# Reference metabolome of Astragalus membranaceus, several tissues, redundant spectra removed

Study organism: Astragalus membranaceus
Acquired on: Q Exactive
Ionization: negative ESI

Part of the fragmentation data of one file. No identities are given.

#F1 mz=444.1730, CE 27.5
61.9883 (999)  137.0247 (55)

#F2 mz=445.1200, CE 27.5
59.0138 (425)  103.0038 (999)

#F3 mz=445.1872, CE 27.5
59.0138 (999)

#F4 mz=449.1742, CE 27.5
61.9883 (118)  78.9589 (316)  96.9602 (165)  114.0104 (69)  152.9956 (999)
164.7947 (68)  255.2339 (80)  298.1034 (73)  337.1978 (74)  348.2562 (145)
449.1751 (92)

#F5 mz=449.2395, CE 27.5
55.0187 (82)  57.0345 (429)  59.0138 (495)  71.0138 (45)  75.0086 (25)
85.0296 (25)  89.0243 (27)  99.0087 (24)  99.0452 (420)  101.0244 (179)
124.0763 (38)  125.0244 (102)  129.0187 (37)  147.0298 (33)  220.0381 (21)
221.1912 (422)  239.2018 (87)  250.0719 (31)  257.2134 (23)  265.1809 (437)
283.1914 (481)  287.1393 (80)  287.2235 (74)  301.2025 (999)  449.2341 (925)

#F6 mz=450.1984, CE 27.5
59.0138 (47)  61.9883 (999)

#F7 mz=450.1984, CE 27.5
59.0138 (125)  61.9883 (999)

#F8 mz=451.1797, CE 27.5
71.0138 (129)  84.9387 (62)  99.9258 (314)  100.9336 (717)  115.9207 (913)
116.9285 (999)  126.9493 (25)  144.9596 (25)  154.9440 (149)  172.9547 (550)
277.2166 (59)  433.1690 (52)  451.1801 (548)

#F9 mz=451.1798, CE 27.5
99.9257 (49)  100.9336 (700)  115.9207 (999)  116.9284 (86)  172.9546 (82)
283.2639 (30)  433.1680 (53)  451.1798 (317)

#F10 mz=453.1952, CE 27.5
99.9257 (53)  100.9336 (595)  115.9206 (999)  116.9285 (90)  172.9545 (76)
435.1845 (34)  453.1954 (322)

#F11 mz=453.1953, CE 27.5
71.0137 (140)  99.9257 (253)  100.9335 (465)  115.9206 (999)  116.9285 (959)
126.9491 (31)  144.9600 (25)  154.9438 (129)  172.9547 (542)  279.2335 (78)
435.1832 (22)  453.1957 (544)

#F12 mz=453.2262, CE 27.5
56.9719 (56)  61.1570 (57)  64.2826 (62)  80.3229 (56)  88.4906 (53)
212.3227 (56)  331.5510 (57)  348.2164 (63)  453.2265 (999)

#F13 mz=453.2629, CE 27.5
54.0065 (124)  61.9882 (325)  70.0740 (144)  71.0582 (134)  95.9945 (164)
171.1026 (160)  279.1038 (161)  365.4496 (177)  453.2625 (999)

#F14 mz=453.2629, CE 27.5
61.9883 (999)  69.0966 (169)  110.1429 (218)  112.1452 (224)  131.8441 (208)
453.2606 (352)

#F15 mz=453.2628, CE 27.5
104.0883 (680)  255.2613 (679)  258.9335 (749)  280.8307 (589)  392.8592 (583)
394.0295 (658)  453.2600 (999)

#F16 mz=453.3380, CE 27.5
204.5786 (10)  271.1075 (9)  425.3431 (88)  453.3377 (999)

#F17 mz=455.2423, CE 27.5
79.9572 (85)  96.9599 (114)  209.1188 (770)  227.1294 (93)  455.2444 (999)

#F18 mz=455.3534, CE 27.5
409.3478 (74)  437.3408 (9)  455.3536 (999)

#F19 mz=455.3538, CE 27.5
231.1812 (5)  441.4004 (6)  455.3540 (999)

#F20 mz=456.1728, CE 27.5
61.9883 (999)

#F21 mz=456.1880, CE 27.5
72.0091 (66)  138.0564 (20)  147.0452 (310)  164.0718 (999)

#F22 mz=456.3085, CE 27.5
61.9883 (999)

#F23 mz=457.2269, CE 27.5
99.9257 (44)  100.9336 (542)  115.9207 (999)  116.9284 (89)  172.9549 (46)
283.2639 (21)  427.3599 (51)  457.2267 (179)

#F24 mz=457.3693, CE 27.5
411.3636 (66)  439.3598 (5)  457.3694 (999)

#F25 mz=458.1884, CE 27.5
61.9883 (999)

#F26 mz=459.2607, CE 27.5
59.0138 (999)  293.1777 (44)  325.2022 (125)

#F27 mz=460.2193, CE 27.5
59.0138 (45)  61.9883 (999)

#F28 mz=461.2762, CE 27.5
59.0138 (999)  113.0974 (33)  167.1074 (20)  209.1185 (154)  247.2058 (26)
291.1964 (224)  293.2118 (157)  309.2070 (195)

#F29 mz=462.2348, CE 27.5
59.0138 (28)  61.9883 (999)  328.2225 (27)

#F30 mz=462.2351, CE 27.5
61.9883 (999)  209.1184 (23)

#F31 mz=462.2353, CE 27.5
61.9883 (999)

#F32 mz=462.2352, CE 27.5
59.0137 (30)  61.9883 (999)  328.2232 (41)

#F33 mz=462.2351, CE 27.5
59.0139 (27)  61.9883 (999)

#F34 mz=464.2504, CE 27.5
61.9883 (999)

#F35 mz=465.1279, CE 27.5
59.0138 (32)  78.9591 (43)  96.9601 (999)  96.9692 (133)  285.1257 (34)

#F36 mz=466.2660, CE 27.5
61.9883 (999)

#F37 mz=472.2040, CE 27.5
59.0139 (113)  61.9883 (999)

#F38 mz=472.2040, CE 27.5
59.0139 (113)  61.9883 (999)

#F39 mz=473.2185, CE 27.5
59.0138 (999)

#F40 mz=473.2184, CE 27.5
59.0138 (999)  413.1959 (45)

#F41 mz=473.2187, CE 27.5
59.0138 (999)  87.0087 (231)

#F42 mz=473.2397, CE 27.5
59.0138 (999)  131.0463 (26)

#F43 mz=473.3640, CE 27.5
369.3168 (7)  411.3275 (108)  411.3773 (5)  427.3586 (55)  429.3377 (185)
455.3578 (7)  473.3678 (999)

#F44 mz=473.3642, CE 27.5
56.9104 (20)  59.0138 (45)  67.9600 (23)  97.8750 (21)  251.1650 (27)
381.3206 (28)  427.3598 (58)  473.3707 (999)

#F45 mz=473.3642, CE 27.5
50.0230 (23)  59.0139 (27)  127.9886 (25)  181.0837 (30)  259.9700 (28)
427.3602 (39)  428.2097 (30)  473.3675 (999)

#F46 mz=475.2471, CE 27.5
57.0567 (151)  59.0137 (215)  59.0394 (152)  75.9755 (166)  199.9880 (169)
475.2477 (999)

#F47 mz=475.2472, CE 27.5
59.0138 (179)  73.0376 (180)  158.9401 (201)  179.0388 (247)  217.0023 (165)
463.1448 (195)  475.2453 (999)

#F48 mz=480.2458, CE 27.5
61.9883 (999)  125.0244 (71)

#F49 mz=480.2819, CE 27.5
59.0138 (24)  61.9883 (999)

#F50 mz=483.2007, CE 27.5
56.0762 (30)  89.9470 (31)  161.8560 (36)  180.8619 (42)  268.8159 (34)
304.0412 (38)  483.2010 (999)

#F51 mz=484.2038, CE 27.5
61.9883 (999)  78.9591 (44)  152.9960 (163)
